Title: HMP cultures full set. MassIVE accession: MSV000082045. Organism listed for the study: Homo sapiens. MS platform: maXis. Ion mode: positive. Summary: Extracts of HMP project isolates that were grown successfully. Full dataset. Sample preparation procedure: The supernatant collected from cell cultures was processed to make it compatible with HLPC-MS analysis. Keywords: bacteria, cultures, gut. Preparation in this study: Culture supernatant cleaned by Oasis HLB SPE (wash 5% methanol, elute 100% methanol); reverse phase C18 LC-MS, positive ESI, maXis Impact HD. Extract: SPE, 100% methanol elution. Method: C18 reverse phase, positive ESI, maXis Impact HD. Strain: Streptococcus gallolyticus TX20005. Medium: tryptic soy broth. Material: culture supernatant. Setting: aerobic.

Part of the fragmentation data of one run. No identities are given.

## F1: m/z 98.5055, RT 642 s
strong (>30%): 86.9970 96.0025
medium (5-30%): 77.9889 86.0000 95.0022 97.0033 90.9393

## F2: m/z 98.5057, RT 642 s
strong (>30%): 96.0019 86.9973
medium (5-30%): 95.9792

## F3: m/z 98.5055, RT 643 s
strong (>30%): 86.9970 96.0035
medium (5-30%): 77.9906 90.9401 96.1109

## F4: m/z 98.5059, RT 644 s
strong (>30%): 86.9968 96.0029
medium (5-30%): 89.0193 87.1186 77.9914 85.9986 87.1044 95.0016
weak (<5%): 86.9644

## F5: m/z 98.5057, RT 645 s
strong (>30%): 96.0030 86.9973
medium (5-30%): 77.0171

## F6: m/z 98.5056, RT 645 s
strong (>30%): 86.9968 96.0034
medium (5-30%): 86.0025 82.9899 84.9978

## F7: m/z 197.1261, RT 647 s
strong (>30%): 197.1269
medium (5-30%): 169.1308 154.0721 98.0563 124.1043 153.0583 100.0625
weak (<5%): 124.0743 106.9856 141.1356

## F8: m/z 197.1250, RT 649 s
strong (>30%): 197.1263
medium (5-30%): 98.0540 154.0701 124.1056 169.1286 113.9562
weak (<5%): 172.9813 99.0625 168.1340 187.0661

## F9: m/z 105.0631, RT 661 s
strong (>30%): 105.0645
medium (5-30%): 79.0478 79.0367

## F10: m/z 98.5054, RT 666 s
strong (>30%): 86.9971 96.0020

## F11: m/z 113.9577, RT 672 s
strong (>30%): 90.9402 113.9582 108.9546
medium (5-30%): 100.0239 111.9884 100.9372 92.9417 79.0351
weak (<5%): 87.0340

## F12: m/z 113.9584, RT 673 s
strong (>30%): 113.9584 90.9415 108.9553
medium (5-30%): 100.9365 91.9402

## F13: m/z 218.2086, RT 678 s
strong (>30%): 218.2107
medium (5-30%): 209.9490 135.0873 177.0376 125.0657 106.9475 141.0538 200.2039 169.1316 172.1297

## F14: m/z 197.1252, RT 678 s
strong (>30%): 197.1255
medium (5-30%): 154.0669 141.1341 98.0545
weak (<5%): 132.9425 118.9297 147.9889 146.9570 169.1226 179.9894

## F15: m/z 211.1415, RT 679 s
strong (>30%): 211.1417
medium (5-30%): 183.1463 98.0536 86.0875
weak (<5%): 138.1231 194.1062 206.0511 114.0850 149.9319 83.0364

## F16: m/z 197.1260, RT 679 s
strong (>30%): 197.1271
medium (5-30%): 154.0658 169.1200
weak (<5%): 182.0840 127.0949 144.9652 124.0980 153.1050 153.0715 163.0743

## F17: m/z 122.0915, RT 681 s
strong (>30%): 105.0641
medium (5-30%): 79.0470 97.0220 122.0899 99.0151 81.0311 115.9500 85.0296
weak (<5%): 95.0348

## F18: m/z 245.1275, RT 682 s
strong (>30%): 120.0737 88.0671 106.0815 228.2424 159.9933
medium (5-30%): 124.0798 158.9670 185.0903 105.0323 186.0109

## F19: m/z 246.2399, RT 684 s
strong (>30%): 246.2401 120.0750
medium (5-30%): 228.2266 154.0723 219.0614 173.1137 155.0687 98.0501 174.0430 113.0573

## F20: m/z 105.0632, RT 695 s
strong (>30%): 105.0639
medium (5-30%): 77.0296 103.0508 79.0459

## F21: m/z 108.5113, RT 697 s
strong (>30%): 96.0017 86.9956
medium (5-30%): 95.0051 98.0064 105.0087 90.8969

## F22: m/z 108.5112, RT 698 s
strong (>30%): 96.0021 86.9972
medium (5-30%): 106.0085 105.0065 99.0058 90.9381

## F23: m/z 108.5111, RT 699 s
strong (>30%): 86.9978 96.0022
medium (5-30%): 97.0017 95.0123 105.0065 86.9203

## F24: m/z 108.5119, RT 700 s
strong (>30%): 96.0023 86.9975
medium (5-30%): 95.0038 87.1172 74.9288 93.9851

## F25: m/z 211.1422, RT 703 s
strong (>30%): 211.1404
medium (5-30%): 86.0896 155.1537 182.9561 114.0832
weak (<5%): 156.1300 140.0973 126.0882 183.1407 200.0427

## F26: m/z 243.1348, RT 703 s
strong (>30%): 243.1358
medium (5-30%): 150.9739 120.0729 197.1018 92.9702 82.9363 217.1857 166.0695 212.2402 177.9763

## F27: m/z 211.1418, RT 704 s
strong (>30%): 211.1422
medium (5-30%): 86.0887 114.0826 183.1531 168.0698 127.0878 167.0568 184.1497 98.0499 164.0827

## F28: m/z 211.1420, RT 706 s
strong (>30%): 211.1405
medium (5-30%): 86.0876 183.1457
weak (<5%): 87.0885 138.1235 149.1015 194.1137 203.1385 194.0608 154.0717

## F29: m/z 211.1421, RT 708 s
strong (>30%): 211.1402
medium (5-30%): 86.0917 138.1202 183.1488 98.0513
weak (<5%): 111.0692 168.1050 189.1615

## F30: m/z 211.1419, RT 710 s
strong (>30%): 211.1398
medium (5-30%): 86.0889 98.0551 183.1430 166.1166 180.8514 136.0716

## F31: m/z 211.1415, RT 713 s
strong (>30%): 211.1418
medium (5-30%): 86.0875 114.0840 98.0544 138.0953
weak (<5%): 192.1000 156.0919 183.1406 91.0468

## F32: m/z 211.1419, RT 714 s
strong (>30%): 211.1429
medium (5-30%): 98.0527 86.0899 154.0684 86.0721 114.0849 183.1302
weak (<5%): 166.0903 155.0751

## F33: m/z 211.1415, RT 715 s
strong (>30%): 211.1418
medium (5-30%): 183.1508 175.1003 114.0708 86.0858 154.0715 142.1140

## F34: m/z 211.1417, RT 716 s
strong (>30%): 211.1432
medium (5-30%): 86.0887 84.0687 164.8851
weak (<5%): 168.1275 135.1087

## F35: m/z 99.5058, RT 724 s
strong (>30%): 97.0016
medium (5-30%): 87.9977 88.9932 74.9314

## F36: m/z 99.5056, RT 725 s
strong (>30%): 97.0024
medium (5-30%): 96.0037 77.9952 97.9892 87.9924

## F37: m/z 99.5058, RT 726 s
strong (>30%): 97.0013 96.0026 97.9925
medium (5-30%): 87.9968 86.9957 89.9901

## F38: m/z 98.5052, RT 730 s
strong (>30%): 96.0013 86.9988
medium (5-30%): 97.0025 85.9977 87.9962 92.9995 96.0265

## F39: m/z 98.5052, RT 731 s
strong (>30%): 86.9959 96.0006 97.0031
medium (5-30%): 85.9977 87.9954 77.9881

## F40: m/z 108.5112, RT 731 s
strong (>30%): 96.0013
medium (5-30%): 86.9980 98.0066 105.0090 107.0075 90.0973 77.9891 99.0057

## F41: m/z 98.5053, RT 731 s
strong (>30%): 86.9973 96.0015 97.0033
medium (5-30%): 95.0049 87.9993 77.9912 88.0744 96.0267

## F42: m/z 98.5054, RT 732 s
strong (>30%): 96.0025 86.9971
medium (5-30%): 85.9995 77.9901 90.9436 95.0058 84.9326
weak (<5%): 97.0036

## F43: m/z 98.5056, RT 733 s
strong (>30%): 96.0028 86.9972
medium (5-30%): 97.0024 95.0046 96.9033 90.9402 79.0046 88.0132
weak (<5%): 85.9982 90.0003

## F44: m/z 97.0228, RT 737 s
strong (>30%): 86.9967
medium (5-30%): 95.0064 85.9996 77.9945 88.9954

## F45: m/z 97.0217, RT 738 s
strong (>30%): 86.9974
medium (5-30%): 95.0071 90.9068 87.0419 87.9981 85.9980 76.9925 90.9422

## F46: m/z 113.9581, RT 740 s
strong (>30%): 90.9412 113.9552
medium (5-30%): 108.9507 111.0229 100.9362 99.9992 109.0061
weak (<5%): 104.0074

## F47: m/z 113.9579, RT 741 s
strong (>30%): 113.9581 90.9395
medium (5-30%): 108.9520 100.9378 108.9200 101.0067
weak (<5%): 111.9583 94.8892

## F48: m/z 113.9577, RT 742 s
strong (>30%): 90.9410 113.9577 108.9528
medium (5-30%): 100.9396 99.9998 108.0031

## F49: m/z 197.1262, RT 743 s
strong (>30%): 197.1249
medium (5-30%): 154.0686 185.8127 175.0635 174.9934 98.0458 165.0372 175.0207 169.1292 115.9529

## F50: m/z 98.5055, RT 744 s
strong (>30%): 86.9965
medium (5-30%): 96.0063 85.9953 90.9419

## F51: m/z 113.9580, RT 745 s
strong (>30%): 90.9412 108.9524 113.9602
medium (5-30%): 108.0056 100.9349 98.9972 108.9360

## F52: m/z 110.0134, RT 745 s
strong (>30%): 86.9970 96.0032
medium (5-30%): 77.9907 105.0083 76.9926 95.0029 99.0051 97.0019 98.0077 86.0000

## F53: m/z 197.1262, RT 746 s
strong (>30%): 197.1265
medium (5-30%): 84.9516 74.9268 100.0726 173.9828 184.0816 110.9704 113.9330 180.1066 169.1375

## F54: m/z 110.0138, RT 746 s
strong (>30%): 96.0022 86.9972
medium (5-30%): 105.0058 106.0103 95.0041 85.9972 99.0091 99.9434 98.0072
weak (<5%): 77.9905

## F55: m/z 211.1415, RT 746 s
strong (>30%): 211.1407
medium (5-30%): 183.1457 154.0681 208.9317 114.0864 191.2455 183.8975 188.9770 169.0847 176.0289

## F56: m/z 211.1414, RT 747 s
strong (>30%): 211.1404
medium (5-30%): 86.0873 98.0528 84.9507
weak (<5%): 154.0721 199.9765 183.1411 178.0065 127.0851 151.9360

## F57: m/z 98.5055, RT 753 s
strong (>30%): 96.0015 86.9976
medium (5-30%): 95.0073 87.9952 88.9456 86.0009 96.9988 90.9258

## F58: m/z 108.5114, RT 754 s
strong (>30%): 86.9969 96.0021
medium (5-30%): 95.0045 81.0271 105.0054 90.8932 87.9974 100.9308 87.0421 85.9999

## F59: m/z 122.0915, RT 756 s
strong (>30%): 105.0631
medium (5-30%): 106.0640 105.0371 103.0479 99.9327
weak (<5%): 79.0455

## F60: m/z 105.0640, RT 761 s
strong (>30%): 105.0628
medium (5-30%): 103.0486
